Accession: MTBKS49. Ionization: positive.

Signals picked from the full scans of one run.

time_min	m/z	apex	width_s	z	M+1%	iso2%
4.73	320.969	2.8e1	2	-	-	-
4.73	316.977	2.5e1	5	-	-	-
4.74	147.929	6.2e1	7	-	-	-
4.74	471.118	4.0e1	4	-	-	-
4.74	325.102	3.7e1	4	-	-	-
4.74	119.956	2.3e1	5	-	-	-
4.75	100.957	3.1e1	6	-	-	-
4.76	186.953	7.1e1	4	-	-	-
4.76	130.060	2.5e1	4	-	-	-
4.77	130.968	3.5e1	3	-	-	-
4.77	386.837	2.4e1	10	-	-	-
4.78	717.128	2.4e1	5	2	67	-
4.78	383.841	2.3e1	7	-	-	-
4.79	182.959	5.8e1	17	-	-	-
4.79	541.179	3.9e1	4	-	-	-
4.79	140.991	8.6e1	7	-	-	-
4.79	149.021	3.7e1	12	-	-	-
4.79	126.968	2.6e1	9	-	-	-
4.80	130.963	3.5e1	4	-	-	-
4.81	126.964	2.7e1	8	-	-	-
4.82	903.144	9.4e1	3	-	-	-
4.82	415.967	9.2e1	5	-	-	-
4.82	471.125	2.4e1	4	-	-	-
4.83	477.026	7.2e1	4	-	-	-
4.83	789.112	5.1e1	3	-	-	-
4.83	743.077	4.8e1	3	-	-	-
4.83	327.063	4.5e1	3	-	-	-
4.83	369.003	4.3e1	4	-	-	-
4.83	442.011	4.1e1	5	-	-	-
4.83	351.009	4.0e1	4	-	-	-
4.83	169.974	3.8e1	7	-	-	-
4.83	749.088	3.5e1	3	-	-	-
4.84	373.065	1.1e2	3	-	-	-
4.84	715.017	1.0e2	3	1	32	-
4.84	323.066	1.0e2	5	-	-	-
4.84	392.038	9.3e1	4	-	-	-
4.84	1418.241	8.0e1	2	-	-	-
4.84	771.091	6.9e1	3	-	-	-
4.84	766.092	6.6e1	3	-	-	-
4.84	1070.156	5.9e1	2	-	-	-
4.84	417.969	5.2e1	4	-	-	-
4.84	776.085	4.9e1	3	-	-	-
4.84	357.079	4.6e1	4	-	-	-
4.84	733.076	3.7e1	2	-	-	-
4.84	223.060	3.4e1	5	-	-	-
4.84	147.043	3.3e1	4	-	-	-
4.84	486.969	3.2e1	3	-	-	-
4.84	236.949	3.1e1	7	-	-	-
4.84	864.960	3.1e1	3	-	-	-
4.84	1133.076	3.0e1	2	-	-	-
4.84	321.021	3.0e1	2	-	-	-
4.84	998.979	2.7e1	3	-	-	-
4.84	862.973	2.7e1	3	-	-	-
4.84	305.020	2.6e1	3	-	-	-
4.85	229.971	4.4e1	4	-	-	-
4.85	435.023	4.0e1	3	-	-	-
4.85	431.020	3.4e1	3	-	-	-
4.85	356.003	3.2e1	3	-	-	-
4.85	185.975	3.1e1	9	-	-	-
4.85	408.014	2.7e1	3	-	-	-
4.85	658.894	2.6e1	2	-	-	-
4.85	707.089	3.3e1	4	-	-	-
4.86	160.039	2.6e1	2	-	-	-
4.87	141.958	9.6e1	28	-	-	-
4.87	251.183	4.4e1	5	-	-	-
4.88	177.053	8.4e1	22	-	-	-
4.88	142.987	4.2e1	9	-	-	-
4.89	273.162	4.1e1	8	-	-	-
4.89	114.958	3.6e1	6	-	-	-
4.89	382.832	2.7e1	6	-	-	-
4.90	182.963	5.3e1	8	-	-	-
4.90	358.105	1.0e2	4	-	-	-
4.90	531.022	7.9e1	3	-	-	-
4.90	126.964	2.8e1	6	-	-	-
4.91	730.075	8.7e1	3	-	-	-
4.91	741.077	8.3e1	3	-	-	-
4.91	431.028	8.0e1	6	-	-	-
4.91	1079.164	2.7e1	2	-	-	-
4.91	462.960	2.7e1	4	-	-	-
4.91	579.912	2.7e1	3	-	-	-
4.91	327.064	2.3e1	3	-	-	-
4.92	690.184	9.0e1	3	-	-	-
4.92	734.060	4.9e1	4	-	-	-
4.92	421.991	2.9e1	3	-	-	-
4.93	573.025	6.8e1	2	-	-	-
4.93	613.035	4.0e1	3	-	-	-
4.94	751.060	9.0e1	3	-	-	-
4.94	146.996	7.1e1	4	-	-	-
4.94	457.998	7.0e1	2	-	-	-
4.94	318.961	6.4e1	3	-	-	-
4.94	290.963	5.6e1	4	-	-	-
4.94	178.985	4.1e1	3	-	-	-
4.94	253.959	3.7e1	3	-	-	-
4.94	144.050	3.3e1	2	-	-	-
4.94	117.504	3.0e1	3	-	-	-
4.94	156.933	2.5e1	4	-	-	-
4.95	163.946	8.6e1	4	-	-	-
4.95	236.955	6.7e1	4	-	-	-
4.95	118.066	6.2e1	3	-	-	-
4.95	184.042	3.8e1	4	-	-	-
